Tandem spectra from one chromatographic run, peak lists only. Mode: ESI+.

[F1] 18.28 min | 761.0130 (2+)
m/z (Th):
104.992 186.995 268.914 268.998 350.917
Relative intensity:
574 999 67 399 44

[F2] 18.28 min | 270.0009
m/z (Th):
104.992 105.996
Relative intensity:
999 472

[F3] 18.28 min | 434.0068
m/z (Th):
104.992 105.996 186.995 187.999
Relative intensity:
999 244 158 104

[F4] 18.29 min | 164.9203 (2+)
m/z (Th):
62.982 120.081 164.921
Relative intensity:
660 29 999

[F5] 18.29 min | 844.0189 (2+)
m/z (Th):
104.992 105.996 186.995 187.999 268.915 268.998 270.001
Relative intensity:
509 50 999 220 40 563 205

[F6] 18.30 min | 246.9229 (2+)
m/z (Th):
82.945 104.992 164.921 164.930
Relative intensity:
90 42 999 372

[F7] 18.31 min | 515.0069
m/z (Th):
104.992 186.995
Relative intensity:
999 681

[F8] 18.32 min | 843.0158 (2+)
m/z (Th):
186.995 268.998 350.917
Relative intensity:
640 999 62

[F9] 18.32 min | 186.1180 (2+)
m/z (Th):
69.862 75.700 78.691 81.111 91.623 126.332 139.892 142.922 186.118 200.634
Relative intensity:
9 9 10 10 11 12 10 12 999 11

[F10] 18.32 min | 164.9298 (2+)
m/z (Th):
62.982 91.621 91.624 120.081 164.930
Relative intensity:
396 18 29 26 999

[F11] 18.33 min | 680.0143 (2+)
m/z (Th):
104.992 105.996 186.995 187.999 268.915 268.998 270.001
Relative intensity:
695 85 999 330 52 253 141

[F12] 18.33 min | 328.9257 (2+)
m/z (Th):
164.920 186.912
Relative intensity:
999 149

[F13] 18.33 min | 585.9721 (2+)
m/z (Th):
104.992 164.920 186.995 246.923 268.998 328.926 410.845 410.929 492.849 492.932
Relative intensity:
999 192 500 765 78 954 87 270 43 57

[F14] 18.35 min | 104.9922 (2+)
m/z (Th):
52.834 60.498 69.569 70.976 71.719 71.858 74.177 83.681 91.623 97.281
Relative intensity:
727 822 926 792 872 919 806 790 999 889

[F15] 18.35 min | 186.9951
m/z (Th):
104.992
Relative intensity:
999

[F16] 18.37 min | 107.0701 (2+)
m/z (Th):
63.044 89.060 91.623
Relative intensity:
99 999 224

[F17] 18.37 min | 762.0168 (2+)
m/z (Th):
104.992 105.996 186.995 187.999 268.915 268.998 270.001
Relative intensity:
685 77 999 257 57 352 159

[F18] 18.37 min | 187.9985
m/z (Th):
104.992 105.996
Relative intensity:
999 950

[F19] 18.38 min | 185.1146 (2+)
m/z (Th):
60.783 74.219 77.149 87.072 121.508 137.126 137.832 150.533 185.115 200.711
Relative intensity:
11 12 15 11 12 12 13 12 999 13

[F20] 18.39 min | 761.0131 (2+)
m/z (Th):
104.992 186.995 268.915 268.998 350.917
Relative intensity:
575 999 63 395 41

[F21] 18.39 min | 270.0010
m/z (Th):
104.992 105.996
Relative intensity:
999 479

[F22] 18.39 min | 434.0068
m/z (Th):
104.992 105.996 186.995 187.999
Relative intensity:
999 242 164 103

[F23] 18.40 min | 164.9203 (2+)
m/z (Th):
62.982 120.081
Relative intensity:
999 51

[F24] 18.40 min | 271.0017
m/z (Th):
104.992 105.996 106.996
Relative intensity:
999 116 448

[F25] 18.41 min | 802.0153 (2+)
m/z (Th):
186.995 268.998 350.917 432.921 433.004 514.924 596.927
Relative intensity:
755 999 107 58 62 90 64

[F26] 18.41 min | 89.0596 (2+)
m/z (Th):
58.029 61.826 62.115 72.044 72.081 72.937 82.298 87.004 89.060 108.958
Relative intensity:
40 23 25 115 29 30 23 122 999 28

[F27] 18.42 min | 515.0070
m/z (Th):
104.992 186.995 268.998
Relative intensity:
999 696 41

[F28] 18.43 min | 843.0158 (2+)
m/z (Th):
104.992 186.995 268.915 268.998 350.917
Relative intensity:
445 999 44 644 46

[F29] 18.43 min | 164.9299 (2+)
m/z (Th):
62.982 164.930
Relative intensity:
421 999

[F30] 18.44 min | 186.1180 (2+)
m/z (Th):
52.279 61.870 70.680 73.637 79.681 91.622 92.685 148.834 186.118 191.475
Relative intensity:
9 11 10 9 11 144 12 12 999 11

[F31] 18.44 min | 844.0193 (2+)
m/z (Th):
104.992 105.996 186.995 187.999 268.915 268.998 270.001
Relative intensity:
520 52 999 221 40 575 217

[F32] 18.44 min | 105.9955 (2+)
m/z (Th):
52.411 60.045 64.927 72.044 84.469 88.039 90.980 91.622 96.536 105.995
Relative intensity:
59 999 122 538 72 90 66 842 59 101

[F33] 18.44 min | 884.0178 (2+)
m/z (Th):
186.995 268.998 350.917 351.001 433.004 514.924 596.927
Relative intensity:
593 999 59 45 92 58 52

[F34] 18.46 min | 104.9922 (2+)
m/z (Th):
58.763 61.907 71.404 74.371 81.195 91.620 91.623 102.683 119.076 119.918
Relative intensity:
171 170 173 167 180 382 999 222 187 197

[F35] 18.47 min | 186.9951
m/z (Th):
104.992
Relative intensity:
999

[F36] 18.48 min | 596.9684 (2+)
m/z (Th):
104.992 186.995 268.915 268.998
Relative intensity:
999 938 55 117

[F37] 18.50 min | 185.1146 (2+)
m/z (Th):
63.003 68.436 91.622 104.691 124.694 128.975 147.051 157.483 161.492 185.115
Relative intensity:
13 12 12 12 12 13 14 11 12 999

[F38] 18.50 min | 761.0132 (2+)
m/z (Th):
104.992 186.995 268.915 268.998
Relative intensity:
572 999 58 413

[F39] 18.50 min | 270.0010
m/z (Th):
104.992 105.996
Relative intensity:
999 511

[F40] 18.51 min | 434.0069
m/z (Th):
104.992 105.996 186.995 187.999
Relative intensity:
999 230 155 105

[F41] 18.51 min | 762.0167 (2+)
m/z (Th):
104.992 105.996 186.995 187.999 268.914 268.998 270.001
Relative intensity:
676 75 999 273 47 361 150

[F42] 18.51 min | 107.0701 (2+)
m/z (Th):
63.044 89.060
Relative intensity:
81 999

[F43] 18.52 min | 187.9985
m/z (Th):
104.992 105.996
Relative intensity:
983 999

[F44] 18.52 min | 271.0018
m/z (Th):
104.992 105.996 106.996
Relative intensity:
999 120 474

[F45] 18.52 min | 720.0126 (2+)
m/z (Th):
104.992 186.995 268.915 268.998 350.917 432.921 514.924 596.927
Relative intensity:
732 999 63 890 284 125 158 70

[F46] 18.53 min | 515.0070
m/z (Th):
104.992 186.995
Relative intensity:
999 684

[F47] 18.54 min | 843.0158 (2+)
m/z (Th):
104.992 186.995 268.998 350.917
Relative intensity:
453 999 656 41

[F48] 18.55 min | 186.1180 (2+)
m/z (Th):
55.154 88.754 102.224 102.277 105.938 107.729 127.718 172.981 175.166 186.118
Relative intensity:
11 12 12 10 10 13 10 12 11 999

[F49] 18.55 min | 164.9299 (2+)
m/z (Th):
62.982 91.623 120.081 148.112 164.930
Relative intensity:
394 20 21 16 999

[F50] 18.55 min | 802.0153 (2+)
m/z (Th):
186.995 268.998 350.917 432.921 433.004 514.924 596.927
Relative intensity:
735 999 97 50 58 75 52

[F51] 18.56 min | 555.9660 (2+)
m/z (Th):
104.992 186.912 186.995 268.915 350.917 432.921 514.924
Relative intensity:
824 70 365 645 999 132 42

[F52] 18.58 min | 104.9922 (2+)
m/z (Th):
66.261 84.922 85.266 91.623 92.509 102.709 104.992 108.953 120.355 120.464
Relative intensity:
238 243 234 999 233 256 348 258 232 242

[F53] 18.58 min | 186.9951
m/z (Th):
104.992
Relative intensity:
999

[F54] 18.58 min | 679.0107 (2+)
m/z (Th):
104.992 186.995 268.915 268.998
Relative intensity:
590 999 51 304

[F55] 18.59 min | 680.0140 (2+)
m/z (Th):
104.992 105.996 186.995 187.999 268.915 268.998 270.001
Relative intensity:
705 97 999 333 48 252 149

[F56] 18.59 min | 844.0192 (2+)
m/z (Th):
186.995 187.999 268.998 270.001 350.918
Relative intensity:
730 165 999 385 52

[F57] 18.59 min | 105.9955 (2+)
m/z (Th):
60.045 60.782 64.927 72.044 81.475 82.604 88.361 105.996 110.963 114.708
Relative intensity:
999 105 200 911 99 99 100 145 107 124

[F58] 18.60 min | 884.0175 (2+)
m/z (Th):
186.995 268.998 350.917 351.001 433.004 514.924 596.927
Relative intensity:
588 999 55 44 94 54 44

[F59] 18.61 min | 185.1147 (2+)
m/z (Th):
50.451 53.063 60.468 61.395 85.821 104.207 155.009 156.295 180.050 185.115
Relative intensity:
12 12 13 11 12 12 12 14 15 999

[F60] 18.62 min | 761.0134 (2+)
m/z (Th):
104.992 186.995 268.915 268.998
Relative intensity:
570 999 54 401

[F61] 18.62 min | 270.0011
m/z (Th):
104.992 105.996
Relative intensity:
999 510

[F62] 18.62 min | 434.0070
m/z (Th):
104.992 105.996 186.995 187.999
Relative intensity:
999 240 162 102

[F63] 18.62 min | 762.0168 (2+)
m/z (Th):
104.992 105.996 186.995 187.999 268.915 268.998 270.001
Relative intensity:
662 77 999 269 45 346 167

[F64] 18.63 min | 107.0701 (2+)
m/z (Th):
63.044 89.060 91.622
Relative intensity:
168 999 237

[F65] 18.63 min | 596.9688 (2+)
m/z (Th):
104.992 186.995 268.915 268.998
Relative intensity:
999 931 45 118

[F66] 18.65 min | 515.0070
m/z (Th):
104.992 186.995
Relative intensity:
999 687

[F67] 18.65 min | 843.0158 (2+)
m/z (Th):
104.992 186.995 268.998
Relative intensity:
439 999 630

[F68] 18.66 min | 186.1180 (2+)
m/z (Th):
57.438 109.309 111.887 123.236 125.204 125.804 128.502 177.446 181.585 186.118
Relative intensity:
11 10 12 12 10 10 10 11 10 999

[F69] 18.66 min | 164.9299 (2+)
m/z (Th):
62.982 120.081 164.930
Relative intensity:
411 30 999

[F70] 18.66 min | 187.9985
m/z (Th):
104.992 105.996
Relative intensity:
999 887

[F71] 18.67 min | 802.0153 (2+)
m/z (Th):
186.995 268.998 350.917 432.921 433.004 514.924 596.927
Relative intensity:
728 999 93 47 58 77 53

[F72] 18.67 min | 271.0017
m/z (Th):
104.992 105.996 106.997
Relative intensity:
999 124 455

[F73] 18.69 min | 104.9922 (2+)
m/z (Th):
51.327 55.975 60.219 70.694 81.055 109.822
Relative intensity:
744 741 732 871 841 999

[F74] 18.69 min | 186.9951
m/z (Th):
104.992
Relative intensity:
999

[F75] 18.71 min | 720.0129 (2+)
m/z (Th):
104.992 186.995 268.914 268.998 350.917 432.921 514.924 596.926
Relative intensity:
725 999 52 848 240 102 152 69

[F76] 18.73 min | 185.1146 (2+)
m/z (Th):
91.623 119.699 127.137 127.466 146.938 168.837 178.725 185.115 197.256 201.757
Relative intensity:
107 11 12 12 11 14 13 999 12 12

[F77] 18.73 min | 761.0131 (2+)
m/z (Th):
104.992 186.995 268.914 268.998
Relative intensity:
564 999 54 398

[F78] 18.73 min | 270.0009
m/z (Th):
104.992 105.996
Relative intensity:
999 481

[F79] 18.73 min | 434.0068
m/z (Th):
104.992 105.996 186.995 187.999
Relative intensity:
999 231 158 104

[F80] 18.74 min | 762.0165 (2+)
m/z (Th):
104.992 105.996 186.995 187.999 268.914 268.998 270.001
Relative intensity:
666 73 999 269 46 343 157

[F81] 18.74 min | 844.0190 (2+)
m/z (Th):
104.992 105.996 186.995 187.999 268.998 270.001
Relative intensity:
513 47 999 232 578 212

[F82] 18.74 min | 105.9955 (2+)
m/z (Th):
53.602 57.092 60.045 64.927 66.864 72.044 72.355 91.622 101.742 105.996
Relative intensity:
98 102 836 438 105 917 109 999 136 164

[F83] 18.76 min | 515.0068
m/z (Th):
104.992 186.995
Relative intensity:
999 683

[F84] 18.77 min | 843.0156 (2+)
m/z (Th):
104.992 186.995 268.998
Relative intensity:
448 999 651

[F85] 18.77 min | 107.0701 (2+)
m/z (Th):
63.044 89.060 91.622 107.070
Relative intensity:
59 999 62 54

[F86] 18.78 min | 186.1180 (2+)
m/z (Th):
67.513 73.761 104.505 107.186 116.890 123.718 132.249 161.037 186.118 202.486
Relative intensity:
11 11 11 11 10 10 11 11 999 12

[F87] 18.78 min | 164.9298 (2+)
m/z (Th):
62.982 120.081 148.112 164.930
Relative intensity:
439 31 22 999

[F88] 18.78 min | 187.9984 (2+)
m/z (Th):
104.992 105.996
Relative intensity:
966 999

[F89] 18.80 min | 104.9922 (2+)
m/z (Th):
65.868 69.868 83.619 85.355 85.380 100.365 114.771
Relative intensity:
790 842 999 785 828 800 983

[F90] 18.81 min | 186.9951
m/z (Th):
104.992
Relative intensity:
999

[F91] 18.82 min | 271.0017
m/z (Th):
104.992 105.996 106.996
Relative intensity:
999 112 458

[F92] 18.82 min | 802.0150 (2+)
m/z (Th):
186.995 268.998 350.917 432.921 433.004 514.924 596.927
Relative intensity:
743 999 90 49 57 76 50

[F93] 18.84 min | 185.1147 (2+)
m/z (Th):
62.309 91.620 91.623 93.990 108.602 112.118 164.224 176.954 180.445 185.115
Relative intensity:
12 28 109 13 13 11 12 13 11 999

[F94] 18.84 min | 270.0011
m/z (Th):
104.992 105.996
Relative intensity:
999 474

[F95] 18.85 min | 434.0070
m/z (Th):
104.992 105.996 186.995 187.999
Relative intensity:
999 247 163 104

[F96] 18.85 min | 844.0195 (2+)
m/z (Th):
104.992 105.996 186.995 187.999 268.998 270.001
Relative intensity:
506 48 999 231 565 224

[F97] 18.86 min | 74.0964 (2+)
m/z (Th):
56.050 57.034 74.096
Relative intensity:
8 8 999

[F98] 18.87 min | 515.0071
m/z (Th):
104.992 186.995 268.998
Relative intensity:
999 688 41

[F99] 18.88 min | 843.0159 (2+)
m/z (Th):
104.992 186.995 268.915 268.998
Relative intensity:
446 999 40 644

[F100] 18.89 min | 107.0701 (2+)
m/z (Th):
89.060 91.621
Relative intensity:
999 53

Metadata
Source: Mus musculus
Acquired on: Thermo Exactive Plus Orbitrap
Method: HILIC, positive mode
Time: 9 h
Genotype: wild type
Treatment: LPS
Material: bone marrow-derived macrophages
Sample: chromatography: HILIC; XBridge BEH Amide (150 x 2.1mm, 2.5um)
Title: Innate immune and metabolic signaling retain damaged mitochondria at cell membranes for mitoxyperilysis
